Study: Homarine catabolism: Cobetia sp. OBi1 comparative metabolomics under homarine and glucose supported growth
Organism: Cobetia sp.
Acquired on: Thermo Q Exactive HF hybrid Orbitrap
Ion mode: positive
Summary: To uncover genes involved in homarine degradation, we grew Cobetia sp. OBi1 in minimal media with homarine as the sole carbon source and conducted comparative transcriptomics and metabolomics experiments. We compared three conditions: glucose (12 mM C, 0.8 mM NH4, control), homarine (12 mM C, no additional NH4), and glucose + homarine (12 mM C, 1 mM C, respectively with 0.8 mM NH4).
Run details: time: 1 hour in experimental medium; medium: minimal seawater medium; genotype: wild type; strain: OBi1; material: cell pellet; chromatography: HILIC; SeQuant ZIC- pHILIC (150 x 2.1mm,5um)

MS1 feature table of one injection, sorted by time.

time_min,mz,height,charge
12.46,483.110,1.1e4,-
12.46,114.055,8.5e3,-
12.48,350.088,2.8e4,-
12.48,237.091,2.4e4,-
12.48,250.051,1.4e4,-
12.49,328.106,6.2e4,-
12.49,205.082,3.1e4,-
12.49,227.034,1.3e4,-
12.49,151.097,1.0e4,-
12.49,141.984,8.2e3,-
12.51,392.048,3.5e4,-
12.51,227.064,1.7e4,-
12.51,223.075,1.1e4,-
12.51,259.073,8.2e3,-
12.51,82.014,8.0e3,-
12.51,240.046,7.6e3,-
12.53,433.022,5.2e4,1
12.53,428.037,4.9e4,-
12.53,196.082,3.3e4,-
12.53,450.019,1.3e4,-
12.53,366.109,1.1e4,-
12.53,492.324,9.9e3,-
12.53,178.009,9.5e3,-
12.53,240.919,8.5e3,-
12.55,161.129,1.9e4,-
12.55,278.995,1.3e4,-
12.56,192.024,4.1e4,-
12.56,80.948,2.6e4,-
12.56,300.977,9.9e3,-
12.56,193.095,8.6e3,-
12.56,178.058,7.9e3,-
12.58,144.928,4.6e4,-
12.58,149.014,2.7e4,-
12.58,201.135,2.5e4,-
12.58,203.053,2.3e4,-
12.58,124.100,2.0e4,-
12.58,155.087,1.2e4,-
12.58,150.027,9.9e3,-
12.58,455.004,9.7e3,-
12.58,136.087,9.3e3,-
12.60,365.106,6.9e4,-
12.60,272.970,4.2e4,-
12.60,278.903,2.5e4,-
12.60,400.888,2.1e4,-
12.60,214.006,1.5e4,-
12.60,168.946,1.4e4,-
12.60,234.918,1.1e4,-
12.60,181.015,1.1e4,-
12.60,469.938,1.0e4,-
12.60,356.881,9.6e3,-
12.60,213.016,9.0e3,-
12.62,360.150,3.8e4,-
12.62,313.996,3.5e4,-
12.62,253.009,3.5e4,-
12.62,112.051,3.4e4,-
12.62,117.114,2.7e4,-
12.62,140.959,2.2e4,-
12.62,218.937,2.0e4,-
12.62,330.986,1.7e4,-
12.62,163.033,1.7e4,-
12.62,335.978,1.6e4,-
12.62,79.990,1.4e4,-
12.62,247.166,9.1e3,-
12.62,61.062,8.8e3,-
12.62,208.935,8.6e3,-
12.62,68.050,8.6e3,-
12.62,179.035,8.5e3,-
12.62,217.107,8.2e3,-
12.62,85.040,8.1e3,-
12.62,318.112,7.7e3,-
12.63,324.059,8.1e4,1
12.63,97.029,3.5e4,-
12.63,346.041,2.9e4,-
12.63,248.053,1.1e4,-
12.63,262.140,1.1e4,-
12.63,478.865,8.3e3,-
12.65,274.991,1.5e4,-
12.65,107.967,1.2e4,-
12.67,200.975,1.4e4,-
12.68,178.993,6.5e4,-
12.68,248.088,9.7e3,-
12.72,298.993,1.0e4,-
12.72,304.017,8.7e3,-
12.72,338.030,8.4e3,-
12.74,141.074,8.6e4,-
12.74,144.079,4.6e4,-
12.74,291.069,3.8e4,-
12.74,97.992,3.7e4,-
12.74,181.011,2.8e4,-
12.74,156.991,2.6e4,-
12.74,286.113,1.3e4,-
12.76,184.028,5.4e4,-
12.76,284.983,9.0e3,-
12.78,260.053,8.7e4,-
12.78,278.064,8.2e4,-
12.78,243.027,7.9e4,-
12.78,360.996,5.4e4,-
12.78,305.001,4.5e4,-
12.78,282.035,4.2e4,-
12.78,261.037,3.3e4,-
12.78,200.032,3.1e4,-
12.78,224.032,3.1e4,-
12.78,207.006,2.1e4,-
12.78,382.979,1.6e4,-
12.78,206.010,1.4e4,-
12.78,276.156,1.3e4,-
12.78,191.066,1.3e4,-
12.78,360.012,1.2e4,-
12.78,204.135,1.1e4,-
12.78,206.021,1.0e4,-
12.78,132.077,8.5e3,-
12.78,148.080,8.3e3,-
12.78,225.016,8.1e3,-
12.78,146.092,7.9e3,-
12.78,348.140,7.6e3,-
12.79,321.004,1.4e4,-
12.79,81.034,8.9e3,-
12.81,242.043,3.2e4,-
12.81,106.053,1.7e4,-
12.81,222.014,1.2e4,-
12.83,413.165,8.0e4,1
12.83,126.055,2.9e4,-
12.83,257.088,1.9e4,-
12.83,304.162,1.9e4,-
12.83,487.116,9.8e3,-
12.83,288.290,8.3e3,-
12.83,240.919,7.7e3,-
12.83,180.982,7.6e3,-
12.85,164.007,3.6e4,-
12.85,270.148,8.3e3,-
12.85,188.128,8.1e3,-
12.89,550.065,1.8e4,-
12.89,232.141,1.2e4,-
12.89,435.147,1.1e4,-
12.89,355.074,7.9e3,-
12.90,522.073,1.9e4,-
12.92,354.077,1.0e4,-
12.92,329.004,8.1e3,-
12.94,702.093,1.9e4,-
12.94,508.095,1.8e4,-
12.94,348.069,1.4e4,-
12.94,528.107,1.1e4,-
12.94,259.006,1.0e4,-
12.94,351.015,1.0e4,-
12.96,313.030,8.1e4,1
12.96,273.037,7.9e4,-
12.96,237.016,6.3e4,-
12.96,680.110,4.1e4,1
12.96,528.081,3.8e4,-
12.96,391.007,2.4e4,-
12.96,697.137,2.0e4,-
12.96,276.108,1.8e4,-
12.96,290.146,1.4e4,-
12.96,139.039,1.1e4,-
12.96,412.990,9.7e3,-
12.97,335.012,2.2e4,-
12.97,140.995,1.5e4,-
12.97,255.027,9.7e3,-
12.97,292.088,8.0e3,-
12.99,308.074,3.5e4,-
12.99,270.106,2.8e4,-
13.01,122.007,2.9e4,-
13.01,391.961,8.6e3,-
13.03,128.071,8.9e3,-
13.05,106.053,1.9e4,-
13.05,106.972,1.7e4,-
13.05,247.166,7.6e3,-
13.06,62.982,8.1e4,-
13.06,313.101,6.9e4,1
13.06,165.067,3.8e4,-
13.06,69.045,3.6e4,-
13.06,176.139,3.4e4,-
13.06,86.097,2.6e4,-
13.06,165.071,1.3e4,-
13.06,645.199,1.2e4,-
13.06,186.944,1.1e4,-
13.06,128.082,1.1e4,-
13.06,71.050,1.1e4,-
13.06,140.143,1.1e4,-
13.06,116.144,9.4e3,-
13.06,300.977,8.7e3,-
13.06,335.083,8.5e3,-
13.06,338.066,7.8e3,-
13.08,259.148,4.7e4,-
13.08,96.056,4.2e4,-
13.08,272.143,3.4e4,-
13.08,212.074,2.9e4,-
13.08,120.056,2.2e4,-
13.08,382.130,2.2e4,-
13.08,198.007,1.9e4,-
13.08,106.066,1.4e4,-
13.08,219.048,1.0e4,-
13.08,73.085,9.9e3,-
13.08,123.081,7.5e3,-
13.10,303.048,9.2e3,-
13.13,174.113,7.5e3,-
13.15,422.036,1.8e4,-
13.17,100.113,7.1e4,-
13.17,589.045,6.4e4,1
13.17,161.092,5.9e4,-
13.17,153.090,5.7e4,-
13.17,405.010,5.4e4,-
13.17,166.065,5.4e4,-
13.17,201.135,4.8e4,-
13.17,291.069,4.3e4,-
13.17,144.080,3.5e4,-
13.17,611.027,3.4e4,-
13.17,104.107,3.0e4,-
13.17,102.067,2.9e4,-
13.17,117.114,2.6e4,-
13.17,156.981,1.3e4,-
13.17,60.067,1.3e4,-
13.17,99.092,1.2e4,-
13.17,340.083,1.1e4,-
13.17,203.956,1.0e4,-
13.17,136.087,8.8e3,-
13.17,313.112,8.8e3,-
13.17,633.008,8.4e3,-
13.17,97.051,8.4e3,-
13.17,536.166,8.3e3,-
13.17,275.278,7.7e3,-
13.18,427.096,8.2e4,1
13.18,220.926,5.4e4,-
13.18,522.203,2.7e4,-
13.18,78.956,2.6e4,-
13.18,449.078,2.5e4,-
13.18,203.007,1.8e4,-
13.18,527.159,1.6e4,-
13.18,474.894,1.1e4,-
13.18,236.900,9.5e3,-
13.18,180.904,8.0e3,-
13.20,291.048,2.3e4,-
13.20,280.984,8.8e3,-
13.22,282.101,3.2e4,-
13.22,299.943,8.1e3,-
13.24,177.051,7.2e4,-
13.24,221.015,7.1e4,-
13.24,134.045,4.8e4,-
13.24,120.972,1.8e4,-
13.24,215.007,1.2e4,-
13.24,236.989,1.0e4,-
13.26,298.903,1.7e4,-
13.26,242.997,1.4e4,-
13.26,88.040,1.1e4,-
13.26,150.091,9.1e3,-
13.27,162.009,8.2e4,-
13.27,142.948,7.1e4,-
13.27,164.930,3.2e4,-
13.27,294.952,1.4e4,-
13.27,242.908,1.3e4,-
13.27,458.025,1.1e4,-
13.27,409.139,9.6e3,-
13.27,151.097,8.7e3,-
13.29,254.939,1.5e4,-
13.29,151.035,1.4e4,-
13.32,125.038,3.7e4,-
13.32,391.032,1.4e4,-
13.32,276.921,1.3e4,-
13.34,369.051,5.3e4,-
13.34,364.065,2.2e4,-
13.38,243.073,2.7e4,-
13.38,382.978,1.7e4,-
13.38,298.993,1.3e4,-
13.38,157.042,1.1e4,-
13.38,220.133,9.3e3,-
13.38,331.036,9.3e3,-
13.40,360.996,4.6e4,-
13.40,339.015,2.0e4,-
13.41,140.011,3.9e4,-
13.41,217.970,2.6e4,-
13.41,252.940,1.4e4,-
13.41,99.045,1.2e4,-
13.41,356.041,9.5e3,-
13.43,305.001,4.0e4,-
13.43,207.006,3.7e4,-
13.43,189.020,1.5e4,-
13.43,180.109,1.1e4,-
13.43,581.097,1.1e4,-
13.43,320.975,9.4e3,-
13.43,521.067,7.7e3,-
13.43,133.064,7.6e3,-
13.45,261.037,8.6e4,1
13.45,98.985,8.3e4,-
13.45,243.027,6.9e4,-
13.45,341.104,4.1e4,-
13.45,537.133,2.8e4,-
13.45,106.053,2.1e4,-
13.45,140.986,2.0e4,-
13.45,456.027,1.9e4,-
13.45,306.095,1.2e4,-
13.45,259.093,1.1e4,-
13.45,270.148,1.0e4,-
13.45,302.993,9.7e3,-
13.45,512.989,8.4e3,-
13.45,174.113,8.1e3,-
13.45,230.140,8.0e3,-
13.45,256.264,7.9e3,-
13.45,326.983,7.6e3,-
13.47,260.077,5.0e4,-
13.47,141.074,4.3e4,-
13.47,553.199,3.9e4,1
13.47,575.182,3.4e4,-
13.47,559.116,2.8e4,-
13.47,171.076,1.8e4,-
13.47,336.070,1.6e4,-
13.47,122.060,9.3e3,-
13.47,615.110,9.2e3,-
13.47,209.154,8.4e3,-
13.48,315.059,7.0e4,-
13.48,340.099,2.9e4,-
13.48,343.049,2.8e4,-
13.48,355.081,2.6e4,-
13.48,168.066,1.7e4,-
13.48,362.081,1.6e4,-
13.48,597.163,1.4e4,-
13.50,337.041,1.6e4,-
13.50,377.063,1.5e4,-
13.50,140.126,1.1e4,-
13.50,191.018,8.3e3,-
13.52,297.049,1.3e4,-
13.52,61.068,9.0e3,-
13.52,132.077,8.2e3,-
13.52,227.025,7.6e3,-
13.53,422.036,5.5e4,-
13.53,320.146,1.7e4,-
13.53,419.045,1.6e4,-
13.53,508.003,9.4e3,-
13.53,570.999,9.2e3,-
13.53,316.063,8.6e3,-
13.57,319.114,2.5e4,-
13.58,141.051,5.1e4,-
13.58,405.010,1.8e4,-
13.58,426.992,1.2e4,-
13.58,341.094,8.1e3,-
13.58,111.081,7.6e3,-
13.60,229.059,3.5e4,-
13.60,744.084,2.8e4,-
13.60,145.097,8.1e3,-
13.60,451.133,8.0e3,-
13.60,269.080,7.6e3,-
13.62,173.092,3.1e4,-
13.62,141.074,2.9e4,-
13.62,257.049,1.6e4,-
13.62,254.099,1.5e4,-
13.62,285.069,1.0e4,-
13.62,251.041,9.1e3,-
13.62,192.024,8.1e3,-
13.62,168.946,8.0e3,-
13.62,276.081,7.5e3,-
13.64,263.088,4.0e4,-
13.64,174.076,3.5e4,-
13.64,242.908,8.3e3,-
13.64,474.894,7.8e3,-
13.64,329.280,7.7e3,-
13.67,235.067,6.9e4,-
13.67,312.080,1.5e4,-
13.67,192.100,9.8e3,-
13.67,141.047,8.5e3,-
13.67,745.086,7.8e3,-
13.69,164.136,1.4e4,-
13.69,333.177,1.2e4,-
13.69,281.135,8.9e3,-
13.69,294.952,8.7e3,-
13.71,120.056,1.5e4,-
13.71,85.051,1.2e4,-
13.71,262.897,7.8e3,-
13.72,63.064,1.9e4,-
13.72,333.034,1.6e4,-
13.72,180.895,1.5e4,-
13.72,106.066,1.2e4,-
13.72,144.066,1.1e4,-
13.72,318.893,1.1e4,-
13.72,343.296,9.8e3,-
13.72,300.985,9.5e3,-
13.72,131.053,8.8e3,-
13.72,85.040,8.7e3,-
13.72,97.051,8.4e3,-
13.72,357.098,7.8e3,-
13.74,164.921,6.5e4,-
13.74,290.098,5.4e4,1
13.74,183.965,5.3e4,-
13.74,279.003,2.4e4,-
13.74,340.082,2.1e4,-
13.74,198.944,1.9e4,-
13.74,224.979,1.9e4,-
13.74,165.071,1.7e4,-
13.74,428.037,1.6e4,-
13.74,308.109,9.9e3,-
13.74,264.978,9.4e3,-
13.74,296.030,8.6e3,-
13.74,260.151,7.8e3,-
13.76,262.888,5.1e4,-
13.76,312.041,3.4e4,-
13.76,176.962,3.0e4,-
13.76,208.982,2.6e4,-
13.76,220.916,2.1e4,-
13.76,166.015,2.0e4,-
13.76,409.019,1.7e4,-
13.76,278.862,1.3e4,-
13.76,310.959,9.7e3,-
